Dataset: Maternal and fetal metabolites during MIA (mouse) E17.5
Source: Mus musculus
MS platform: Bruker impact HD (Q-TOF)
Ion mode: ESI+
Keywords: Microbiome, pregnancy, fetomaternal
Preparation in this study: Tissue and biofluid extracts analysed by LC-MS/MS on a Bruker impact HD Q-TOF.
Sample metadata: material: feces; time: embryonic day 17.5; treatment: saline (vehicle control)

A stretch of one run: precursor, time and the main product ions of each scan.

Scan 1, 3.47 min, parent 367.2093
- 91.0581,98
- 110.0738,101
- 121.0275,105
- 121.0996,119
- 123.0745,105
- 125.0574,98
- 125.0936,105
- 127.0746,116
- 131.0482,141
- 135.0770,94
- 135.1096,101
- 139.0373,98
- 147.0587,101
- 163.1095,123
- 184.1360,148
- 189.0856,130
- 213.1185,101
- 218.0836,119
- 233.1333,98
- 235.1726,123
- 268.1646,105
- 297.1879,141
- 299.1539,101
- 302.0154,123
- 309.2085,94
- 311.0921,109
- 320.1255,116
- 330.1750,105
- 343.1972,119
- 349.1543,119
- 349.2079,112
- 351.2156,138
- 352.2552,105
- 365.2005,250
- 365.2534,174
- 367.2073,999

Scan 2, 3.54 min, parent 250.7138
- 93.0674,97
- 95.0854,123
- 96.0792,120
- 109.1055,105
- 112.9898,105
- 119.0997,101
- 140.1065,94
- 142.1177,120
- 147.0205,123
- 162.1452,112
- 164.0994,131
- 169.0572,109
- 169.0994,232
- 185.1469,198
- 192.1272,150
- 194.1561,127
- 197.1287,303
- 205.1643,150
- 207.0542,112
- 211.1461,97
- 213.7990,142
- 218.1646,90
- 219.1769,97
- 226.1752,127
- 231.1960,94
- 233.1976,730
- 235.1225,116
- 235.7929,97
- 237.1647,157
- 238.7389,150
- 239.1775,109
- 240.1838,138
- 242.2086,999
- 249.1078,183

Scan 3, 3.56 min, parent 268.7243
- 83.0863,43
- 109.1012,43
- 129.0331,42
- 145.1001,56
- 157.1321,76
- 172.1387,49
- 186.1401,62
- 194.0974,41
- 199.1582,50
- 201.1705,60
- 209.1893,49
- 213.1653,53
- 233.1971,179
- 234.1980,41
- 239.1774,55
- 242.2079,999
- 251.2162,72
- 256.1100,41

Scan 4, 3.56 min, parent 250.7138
- 83.0840,185
- 97.0619,215
- 119.0845,178
- 121.0340,141
- 130.0696,207
- 140.1033,170
- 141.1098,178
- 142.0773,200
- 147.1048,215
- 157.1273,178
- 160.1146,163
- 163.0701,148
- 165.1131,222
- 177.0859,155
- 178.0617,333
- 180.0798,178
- 183.1155,207
- 183.1481,148
- 187.1174,244
- 187.1556,163
- 189.1164,141
- 195.1075,215
- 197.1065,363
- 203.0482,296
- 209.1366,185
- 213.1664,155
- 214.1659,266
- 227.1535,281
- 229.1244,192
- 232.0665,200
- 233.1944,999
- 239.1685,348
- 242.1478,274
- 242.2083,770
- 244.0456,281
- 249.1515,192

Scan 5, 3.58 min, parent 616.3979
- 394.3081,75
- 395.3108,66
- 412.3219,95
- 430.3335,48
- 483.3905,56
- 500.4211,49
- 501.4088,104
- 502.4065,47
- 518.4327,999
- 519.4376,297
- 520.4302,61
- 536.4412,573
- 537.4446,181
- 616.4016,852

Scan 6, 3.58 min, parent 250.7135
- 84.0823,378
- 99.0786,164
- 107.0845,157
- 126.1257,164
- 131.0869,171
- 135.1123,178
- 146.1230,257
- 148.0841,193
- 153.0193,221
- 157.1091,357
- 165.1326,314
- 173.0992,193
- 173.1268,157
- 178.1400,250
- 185.1344,307
- 187.1638,300
- 189.1649,171
- 195.0603,164
- 197.1010,293
- 197.1370,442
- 199.1324,221
- 201.1799,200
- 205.1310,264
- 206.0829,178
- 206.1326,207
- 211.0359,193
- 212.1608,285
- 213.1068,221
- 222.0439,293
- 229.1918,178
- 233.1973,478
- 240.0631,207
- 240.1811,164
- 242.2112,999
- 247.9800,235
- 249.1415,235

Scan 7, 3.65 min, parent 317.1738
- 83.0496,176
- 84.0786,206
- 110.0684,303
- 124.0758,200
- 128.0112,163
- 132.1147,218
- 135.0812,284
- 147.0696,206
- 149.0592,478
- 161.0443,200
- 166.0819,399
- 171.1163,200
- 177.0644,182
- 185.0627,163
- 195.0598,600
- 205.1199,291
- 213.0556,242
- 253.1701,170
- 255.0904,309
- 257.1029,260
- 261.1146,170
- 269.0406,279
- 273.1589,230
- 273.1783,206
- 274.1685,212
- 275.1313,399
- 278.1288,170
- 281.1933,242
- 282.1562,170
- 295.0812,200
- 299.1001,194
- 299.1599,375
- 302.0329,339
- 309.6822,212
- 315.0332,170
- 317.1724,999

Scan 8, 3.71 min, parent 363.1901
- 88.0714,167
- 95.0886,212
- 120.0769,167
- 140.0745,330
- 149.0883,172
- 150.0571,561
- 152.0719,246
- 164.0664,335
- 171.0522,157
- 229.2013,162
- 233.1332,325
- 238.1051,999
- 271.0977,148
- 277.1439,202
- 278.1441,187
- 287.1074,157
- 287.2019,187
- 291.1634,221
- 297.2335,172
- 299.0621,217
- 315.2224,261
- 318.1955,148
- 319.1624,266
- 324.0956,162
- 325.1458,537
- 325.6574,153
- 327.2085,202
- 328.1674,172
- 335.1347,153
- 338.2046,172
- 344.1542,153
- 345.2398,285
- 347.1870,148
- 347.2299,182
- 361.1845,305
- 361.2371,187

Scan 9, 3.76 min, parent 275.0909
- 121.0652,814
- 122.0678,104
- 124.0449,85
- 135.0443,204
- 149.0626,855
- 150.0615,281
- 151.0315,96
- 153.0268,174
- 163.0375,107
- 165.0893,85
- 171.0300,89
- 175.1208,115
- 181.0311,137
- 187.1510,126
- 193.1032,133
- 199.1058,96
- 203.1493,174
- 207.1588,115
- 209.0086,107
- 221.1067,122
- 227.0707,89
- 229.0881,196
- 230.0577,96
- 239.0658,163
- 241.1326,185
- 242.0511,85
- 242.0846,96
- 242.1266,100
- 247.9813,141
- 256.2200,104
- 262.1512,130
- 264.1311,100
- 265.1616,118
- 273.0776,344
- 273.1797,111
- 275.0926,999

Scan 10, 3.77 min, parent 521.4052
- 107.0528,20
- 119.0837,20
- 128.0656,18
- 163.1083,18
- 173.1362,17
- 177.0571,20
- 184.0714,87
- 189.1679,18
- 192.1098,23
- 193.0973,19
- 199.1462,29
- 239.1773,19
- 241.1260,19
- 426.2103,20
- 426.3358,17
- 427.3414,25
- 428.3458,18
- 441.3242,26
- 444.3402,19
- 448.3450,53
- 450.3347,19
- 462.3620,26
- 463.3706,21
- 468.3589,17
- 501.2803,24
- 502.3155,19
- 503.3038,19
- 507.5059,31
- 518.2179,17
- 518.2876,19
- 518.3396,17
- 519.2603,49
- 519.3071,23
- 519.3508,29
- 519.4167,285
- 521.4053,999

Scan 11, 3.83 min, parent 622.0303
- 143.0836,41
- 152.0552,42
- 166.0120,39
- 178.0681,37
- 183.1053,49
- 186.0999,43
- 285.0174,35
- 289.9384,58
- 302.1013,34
- 305.1455,42
- 349.9566,35
- 355.1687,107
- 375.2278,35
- 393.9828,40
- 431.1118,34
- 443.1723,37
- 444.1496,35
- 447.0889,41
- 475.9947,34
- 477.9861,41
- 479.2553,56
- 484.2295,34
- 521.2634,37
- 540.0031,76
- 549.3015,39
- 555.2982,42
- 565.2778,35
- 575.2288,47
- 575.2962,36
- 593.2981,35
- 614.2875,37
- 619.3385,82
- 619.3843,62
- 620.3358,67
- 620.4524,70
- 622.0302,999

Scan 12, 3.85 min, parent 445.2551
- 114.0666,99
- 118.0873,99
- 136.0616,108
- 147.1196,84
- 157.0916,84
- 157.1000,113
- 169.1061,99
- 193.0992,92
- 203.1069,80
- 257.1444,94
- 279.2426,133
- 281.1296,71
- 302.1910,98
- 305.9332,92
- 307.2409,99
- 311.2385,78
- 353.2518,108
- 358.1544,75
- 367.2204,84
- 370.1837,101
- 371.2593,112
- 372.2639,202
- 391.1902,89
- 409.2752,106
- 412.2689,80
- 413.1786,96
- 426.1957,127
- 427.1876,75
- 427.2186,145
- 427.2826,101
- 428.2945,96
- 429.3006,78
- 437.7122,77
- 443.2517,187
- 443.3111,108
- 445.2581,999

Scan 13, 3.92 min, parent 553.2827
- 95.0844,94
- 121.1066,92
- 133.1006,135
- 145.0972,98
- 148.0764,85
- 149.8465,92
- 157.0876,107
- 161.1346,165
- 174.1353,88
- 183.1149,124
- 197.1336,90
- 201.1254,126
- 205.1228,156
- 207.0649,101
- 231.1736,103
- 238.1054,86
- 303.0511,90
- 341.2354,88
- 370.1633,88
- 391.2726,113
- 397.2170,92
- 409.2921,115
- 427.3263,160
- 437.3073,180
- 455.3133,212
- 471.3555,105
- 506.2771,90
- 534.2529,133
- 535.2972,146
- 542.1735,98
- 550.3120,199
- 550.3806,100
- 551.2018,116
- 551.2946,242
- 551.3635,214
- 553.2852,999

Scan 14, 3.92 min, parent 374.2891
- 88.0762,300
- 91.0517,181
- 111.0800,178
- 123.1169,141
- 131.0884,274
- 137.0875,144
- 137.1351,126
- 145.0980,141
- 155.0805,170
- 159.1166,207
- 170.1554,148
- 171.1182,170
- 185.0930,133
- 188.1618,359
- 197.1377,211
- 213.1294,130
- 228.0549,130
- 251.1738,152
- 267.1688,152
- 313.2152,141
- 339.2521,222
- 341.2510,359
- 347.1879,155
- 350.7474,137
- 354.2498,248
- 355.2192,163
- 355.2854,130
- 356.2664,166
- 357.1701,155
- 357.2374,174
- 358.2755,144
- 359.1935,130
- 359.2514,155
- 372.2058,385
- 372.2621,307
- 374.2941,999

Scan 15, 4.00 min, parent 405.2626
- 119.0834,131
- 134.0945,102
- 137.0979,155
- 143.0838,153
- 145.1048,122
- 147.1144,187
- 157.1032,102
- 175.1086,124
- 185.1304,112
- 197.1308,93
- 209.1302,203
- 221.1306,97
- 223.1517,116
- 236.1510,110
- 241.1559,137
- 245.1452,95
- 277.1541,95
- 285.1841,110
- 315.2166,137
- 333.2181,381
- 334.2198,99
- 335.2322,97
- 351.2302,943
- 352.2293,158
- 353.2406,182
- 369.2415,583
- 370.2475,162
- 371.2560,155
- 387.2506,999
- 388.2603,226
- 389.2697,197
- 391.2794,99
- 403.1689,91
- 403.2096,97
- 403.2785,104
- 405.2658,943

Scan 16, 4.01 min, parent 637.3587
- 126.0918,58
- 299.1407,271
- 300.1390,78
- 331.1692,59
- 346.1902,106
- 357.1409,98
- 358.1516,160
- 359.1584,312
- 360.1640,74
- 387.1916,799
- 388.1983,226
- 389.2004,50
- 464.2148,219
- 465.2252,109
- 466.2327,999
- 467.2382,255
- 474.7160,46
- 482.2061,43
- 484.2491,65
- 510.2557,63
- 511.2689,149
- 512.2730,194
- 513.2825,363
- 514.2865,155
- 536.2357,60
- 589.3035,253
- 590.3087,68
- 591.3188,715
- 592.3201,251
- 593.3160,42
- 635.3444,279
- 637.3588,428

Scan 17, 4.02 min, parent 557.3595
- 123.1146,143
- 156.1029,160
- 157.0974,143
- 164.0711,160
- 187.1469,122
- 205.1594,111
- 215.1373,108
- 235.1319,134
- 241.0803,111
- 253.1922,102
- 298.1442,122
- 339.1286,114
- 359.2527,108
- 393.2028,143
- 411.1658,122
- 421.3062,125
- 434.2444,108
- 437.2692,146
- 441.3796,513
- 442.3663,111
- 457.3346,140
- 457.3734,143
- 458.3349,117
- 459.3937,186
- 478.3380,105
- 495.1765,146
- 519.2700,160
- 520.2538,111
- 536.2305,108
- 537.3228,169
- 555.1615,137
- 555.2444,294
- 555.2959,277
- 555.3486,218
- 555.4021,119
- 557.3611,999

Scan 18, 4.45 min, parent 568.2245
- 173.1317,41
- 355.2616,72
- 373.2689,54
- 393.2052,128
- 411.2152,370
- 412.2238,95
- 429.2299,334
- 430.2296,71
- 447.2449,180
- 448.2439,87
- 465.2476,76
- 491.1799,57
- 509.1883,110
- 527.1977,520
- 528.2003,145
- 543.2042,47
- 545.2095,999
- 546.2147,218
- 547.2084,83
- 561.2145,70

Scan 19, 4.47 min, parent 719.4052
- 169.0798,54
- 177.0578,54
- 178.9296,59
- 187.0622,76
- 200.0923,54
- 227.1102,66
- 230.1729,59
- 231.1559,190
- 247.1344,57
- 248.9485,54
- 355.1925,69
- 355.2158,69
- 355.2624,999
- 356.2623,222
- 357.2687,106
- 373.2159,61
- 373.2736,834
- 374.1479,54
- 374.2799,178
- 380.0920,54
- 390.1839,62
- 391.2747,215
- 392.2785,55
- 412.2090,64
- 413.2548,61
- 470.7841,62
- 479.2167,61
- 487.2995,55
- 509.0766,54
- 611.2385,62
- 622.4474,66
- 658.3473,54
- 664.8242,71
- 674.3839,59
- 697.2749,64
- 717.3958,55

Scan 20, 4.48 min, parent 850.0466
- 355.2629,43
- 373.2769,52
- 675.9784,129
- 808.0024,999
- 809.0040,195
- 850.0402,268

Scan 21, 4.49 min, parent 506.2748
- 121.1020,77
- 130.0661,69
- 131.0831,60
- 134.1003,82
- 145.0257,71
- 157.1013,60
- 171.1194,72
- 173.1303,97
- 183.0773,58
- 197.1264,68
- 199.1410,77
- 201.1618,87
- 213.1647,93
- 241.1983,81
- 289.2164,68
- 292.1328,60
- 312.8296,71
- 355.2623,999
- 356.1773,61
- 356.2623,208
- 373.2732,554
- 374.2790,118
- 394.1475,71
- 407.3278,71
- 408.3142,97
- 413.2639,95
- 415.3345,79
- 429.2654,74
- 451.2743,64
- 486.2560,98
- 503.3131,182
- 503.4189,76
- 504.2607,108
- 504.3124,103
- 504.3695,64
- 504.4313,114

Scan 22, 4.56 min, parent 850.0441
- 147.0488,61
- 177.0560,83
- 245.9330,44
- 256.9696,50
- 265.1570,42
- 351.1005,56
- 514.7401,41
- 523.9572,62
- 563.9551,41
- 655.9798,48
- 675.9699,95
- 807.8555,53
- 808.0005,999
- 809.0055,188
- 850.0532,301

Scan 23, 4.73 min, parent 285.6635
- 88.9431,76
- 133.0999,98
- 147.1146,77
- 157.0988,98
- 159.1183,187
- 161.0901,102
- 185.0443,74
- 190.0931,93
- 193.0467,77
- 199.0635,127
- 200.1091,334
- 203.0589,151
- 203.0999,98
- 206.1143,253
- 209.1160,111
- 215.1197,555
- 217.1152,164
- 218.1257,147
- 219.0590,93
- 224.1248,999
- 225.0797,79
- 226.1201,144
- 233.1280,831
- 236.1185,138
- 237.0774,83
- 242.1356,359
- 251.1394,361
- 260.1455,491
- 261.1462,94
- 262.8603,113
- 263.1453,162
- 271.1240,108
- 272.1528,463
- 273.1572,119
- 274.1552,706
- 283.1581,429

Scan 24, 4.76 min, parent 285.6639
- 127.0009,75
- 139.0564,60
- 158.0690,60
- 158.1059,82
- 168.0921,95
- 187.0903,73
- 191.1074,77
- 203.0995,67
- 206.1154,71
- 210.1161,60
- 215.1176,385
- 216.1308,62
- 218.1319,101
- 219.1233,65
- 219.2516,69
- 224.1234,999
- 225.1303,86
- 226.1192,88
- 228.1062,103
- 233.1296,558
- 235.1228,82
- 242.1331,314
- 244.8599,62
- 251.1458,121
- 253.1120,88
- 253.8678,75
- 254.1464,314
- 255.2839,80
- 263.1584,114
- 272.1564,174
- 274.1249,60
- 274.1542,116
- 279.1586,67
- 283.1548,127

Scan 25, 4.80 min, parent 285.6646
- 133.1032,105
- 143.0162,82
- 145.1004,87
- 148.1851,82
- 160.0837,92
- 162.1464,117
- 168.1046,135
- 170.0781,82
- 172.9683,90
- 173.1304,140
- 175.0825,95
- 187.1496,92
- 191.1034,232
- 192.1125,85
- 199.1450,117
- 200.1128,87
- 206.1114,140
- 215.1189,780
- 217.1093,97
- 224.1221,713
- 225.1240,102
- 226.1200,152
- 228.1337,135
- 233.0843,90
- 233.1305,999
- 242.1366,713
- 243.1378,122
- 245.1480,90
- 248.0499,122
- 251.1433,411
- 254.1394,309
- 260.1113,95
- 260.1472,222
- 263.1531,271
- 271.1195,105
- 281.1570,82

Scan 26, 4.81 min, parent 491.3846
- 81.0717,54
- 199.1457,54
- 209.1283,64
- 211.1511,69
- 227.1460,51
- 233.1938,117
- 235.1581,71
- 319.2488,54
- 331.0775,70
- 357.2903,54
- 392.2911,56
- 394.3088,93
- 395.3000,51
- 428.3183,78
- 437.3407,116
- 446.3565,141
- 446.8557,109
- 455.3059,57
- 455.3632,238
- 455.8736,70
- 464.3677,270
- 464.8656,257
- 465.2559,103
- 465.3818,102
- 466.3933,61
- 471.3090,83
- 473.3763,226
- 473.8786,81
- 474.3839,51
- 482.3258,59
- 482.3802,256
- 482.8770,133
- 483.2553,83
- 483.3820,109
- 489.3213,231
- 491.3840,999

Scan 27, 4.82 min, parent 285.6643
- 84.0817,173
- 93.0679,221
- 109.9429,195
- 121.0973,151
- 146.1071,147
- 179.0978,208
- 182.1148,138
- 183.0826,147
- 191.1130,156
- 196.0835,208
- 196.1311,147
- 199.9443,173
- 208.1285,138
- 215.1158,549
- 218.1231,130
- 224.1281,999
- 225.1268,160
- 227.1286,156
- 233.0933,182
- 233.1293,848
- 238.1413,177
- 242.1329,320
- 245.1387,229
- 248.9749,151
- 250.1350,182
- 251.1378,320
- 251.1982,134
- 253.1990,134
- 253.7623,143
- 253.8529,177
- 254.1509,372
- 262.8552,138
- 263.1512,346
- 263.2084,138
- 277.1373,346
- 283.1519,147

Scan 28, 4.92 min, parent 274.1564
- 98.9773,175
- 105.0583,201
- 109.0663,169
- 113.1005,169
- 115.0557,188
- 133.1064,188
- 139.0608,182
- 145.0961,169
- 151.1498,175
- 171.0919,214
- 174.0974,175
- 175.1020,175
- 182.1193,227
- 187.0251,162
- 198.0974,234
- 201.0999,234
- 203.0733,188
- 206.1114,175
- 206.8132,175
- 215.0988,195
- 215.1174,493
- 224.1234,441
- 226.1146,383
- 254.1370,162
- 257.2402,240
- 259.1706,661
- 260.1421,285
- 264.1216,169
- 267.9861,175
- 269.1841,162
- 272.1582,999

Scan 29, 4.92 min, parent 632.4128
- 119.0912,19
- 135.1144,32
- 159.1181,47
- 161.1301,30
- 177.1271,19
- 193.1218,20
- 224.1228,33
- 226.1004,19
- 255.2131,19
- 355.2682,144
- 356.2679,20
- 373.1851,18
- 373.2734,51
- 391.2805,22
- 411.2298,46
- 419.2647,22
- 429.1768,21
- 429.2274,114
- 430.2385,22
- 431.3135,19
- 437.2956,23
- 441.2912,20
- 446.2809,24
- 446.7870,31
- 447.2410,274
- 448.2486,41
- 449.2479,35
- 465.2522,113
- 466.2507,28
- 483.2649,20
- 593.3203,18
- 614.4111,37
- 614.9029,63
- 623.4099,24
- 630.3499,19
- 632.4140,999

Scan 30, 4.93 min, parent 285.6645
- 93.0683,90
- 95.0847,98
- 143.0550,84
- 159.1137,73
- 163.0766,54
- 164.0804,55
- 175.0927,48
- 176.0792,98
- 183.0902,55
- 191.1084,51
- 200.1149,70
- 203.1007,56
- 206.1127,178
- 207.1258,69
- 215.1191,496
- 224.1245,839
- 225.1261,105
- 233.1303,999
- 234.1296,68
- 236.2791,54
- 242.1349,209
- 245.1442,52
- 251.0949,55
- 251.1391,67
- 254.1457,132
- 260.1443,83
- 262.8398,64
- 263.1489,241
- 264.1524,61
- 265.1534,52
- 272.1068,65
- 272.1556,504
- 273.1150,70
- 274.1546,153
- 275.1380,55

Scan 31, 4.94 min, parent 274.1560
- 81.0741,174
- 107.0364,132
- 113.1163,264
- 119.0817,127
- 121.1014,137
- 131.9689,174
- 135.1180,164
- 143.0543,402
- 171.0660,148
- 181.1201,243
- 186.0871,185
- 189.8547,222
- 196.0890,159
- 200.1515,127
- 203.1074,174
- 203.1248,264
- 205.0973,153
- 207.0426,206
- 215.1163,164
- 224.0979,164
- 224.1268,999
- 229.1673,164
- 230.2089,196
- 233.1340,544
- 242.0838,190
- 258.1820,143
- 262.7810,248
- 264.1167,148
- 272.1526,418

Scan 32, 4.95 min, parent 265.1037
- 150.0590,52
- 168.0818,42
- 174.0788,49
- 175.1387,44
- 183.0901,44
- 184.0224,40
- 185.1330,40
- 189.0823,74
- 191.0962,101
- 194.1180,42
- 197.1378,54
- 203.0719,50
- 203.1081,77
- 206.1138,178
- 208.0514,40
- 214.1038,45
- 215.1247,90
- 216.1307,67
- 217.0800,75
- 217.1206,59
- 224.1246,216
- 225.0938,44
- 225.1204,65
- 226.1153,54
- 227.0952,45
- 236.1319,47
- 241.1535,42
- 242.1176,109
- 242.1459,136
- 250.1296,54
- 251.1402,106
- 254.1423,44
- 260.1352,55
- 263.1459,65
- 263.1654,65
- 265.1032,999

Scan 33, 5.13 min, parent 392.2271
- 113.0596,999
- 114.0635,100
- 355.2660,111
- 373.2722,72
- 392.2271,222

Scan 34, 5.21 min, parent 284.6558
- 81.0707,155
- 83.0736,108
- 91.0557,142
- 111.0792,129
- 121.1023,207
- 133.0651,108
- 146.9967,129
- 147.0242,134
- 147.0470,138
- 155.0589,125
- 157.0991,138
- 161.1283,142
- 164.1531,121
- 167.0343,224
- 195.0794,151
- 204.1136,112
- 205.1036,211
- 223.1165,999
- 230.9729,103
- 232.1185,917
- 240.0823,116
- 241.1274,711
- 250.1316,241
- 253.1341,426
- 259.1394,121
- 271.0933,151
- 271.1423,495
- 273.1509,155

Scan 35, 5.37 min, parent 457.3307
- 119.0844,361
- 121.0628,301
- 121.1008,301
- 123.1180,321
- 145.0991,381
- 147.1141,301
- 161.1298,391
- 173.1342,587
- 177.1269,331
- 187.1460,562
- 189.1587,306
- 191.1447,336
- 193.1581,316
- 205.1574,738
- 211.1477,356
- 233.1624,281
- 357.2777,296
- 381.3168,261
- 393.3156,422
- 410.8365,261
- 418.8374,703
- 419.3408,422
- 419.8373,537
- 421.3128,336
- 421.3476,331
- 422.3112,276
- 427.8499,868
- 428.8464,798
- 429.3369,391
- 429.8646,271
- 437.3434,356
- 438.2787,326
- 439.3270,261
- 455.3150,532
- 455.3546,708
- 457.3374,999

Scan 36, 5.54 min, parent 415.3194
- 119.0861,128
- 121.1020,77
- 135.1169,100
- 141.0902,119
- 147.1172,199
- 149.1330,73
- 159.1160,98
- 161.1317,174
- 175.1485,107
- 185.1323,97
- 187.1515,74
- 197.1301,78
- 199.1479,61
- 203.1723,74
- 213.1610,145
- 215.1820,124
- 221.1518,67
- 231.1720,89
- 241.1958,83
- 249.1837,61
- 253.1948,110
- 254.2067,147
- 255.2106,279
- 256.2120,107
- 271.2062,75
- 289.2171,66
- 339.2655,76
- 355.2679,64
- 357.2768,796
- 358.2802,153
- 379.2932,112
- 397.3080,999
- 398.3095,280
- 399.3213,90
- 413.1941,82
- 413.3074,276

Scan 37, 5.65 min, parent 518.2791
- 175.1463,55
- 177.0581,57
- 189.1559,50
- 252.1528,52
- 393.2199,45
- 395.2267,150
- 396.2249,85
- 399.3294,85
- 401.2034,64
- 413.2338,318
- 414.2386,89
- 419.2547,45
- 431.2082,46
- 431.2467,388
- 432.2440,112
- 433.2533,53
- 449.2573,600
- 450.2529,150
- 465.2546,91
- 467.2669,404
- 468.2680,49
- 485.2751,55
- 493.2550,41
- 495.2632,999
- 496.2646,164
- 497.2714,40
- 507.4935,50
- 513.2767,109
- 515.3125,108
- 516.2405,52
- 516.3326,66

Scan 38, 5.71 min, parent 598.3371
- 119.0819,125
- 146.0608,475
- 161.1335,97
- 162.0528,774
- 171.1095,111
- 175.1451,97
- 190.0503,444
- 192.0619,355
- 208.0605,999
- 209.0560,103
- 227.1402,117
- 227.1817,136
- 253.2024,150
- 261.2171,108
- 337.2523,416
- 338.2509,114
- 347.2309,100
- 356.2649,128
- 371.2613,250
- 395.2885,172
- 450.3405,144
- 462.2681,330
- 465.2352,119
- 480.2685,236
- 498.2838,130
- 499.2997,130
- 503.2653,147
- 520.2692,100
- 547.2870,183
- 565.3024,117
- 575.2912,125
- 581.3246,105
- 595.2756,128
- 596.2879,164
- 596.3954,130
- 598.3396,214

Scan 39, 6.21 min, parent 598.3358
- 146.0612,95
- 162.0549,578
- 163.0591,79
- 190.0497,339
- 191.0505,57
- 208.0591,999
- 209.0642,89
- 355.2619,505
- 356.2670,68
- 580.3217,52

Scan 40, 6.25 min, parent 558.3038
- 86.0569,52
- 89.0607,42
- 122.0587,224
- 140.0690,175
- 141.0746,41
- 158.0815,562
- 159.0830,66
- 162.0547,135
- 176.0909,296
- 177.0936,45
- 208.0604,88
- 220.0318,109
- 285.2417,999
- 286.2433,181
- 294.0713,92
- 299.2536,55
- 486.2541,75
- 504.2699,499
- 505.2785,145
- 522.2842,145
- 550.3819,53
- 558.3052,898
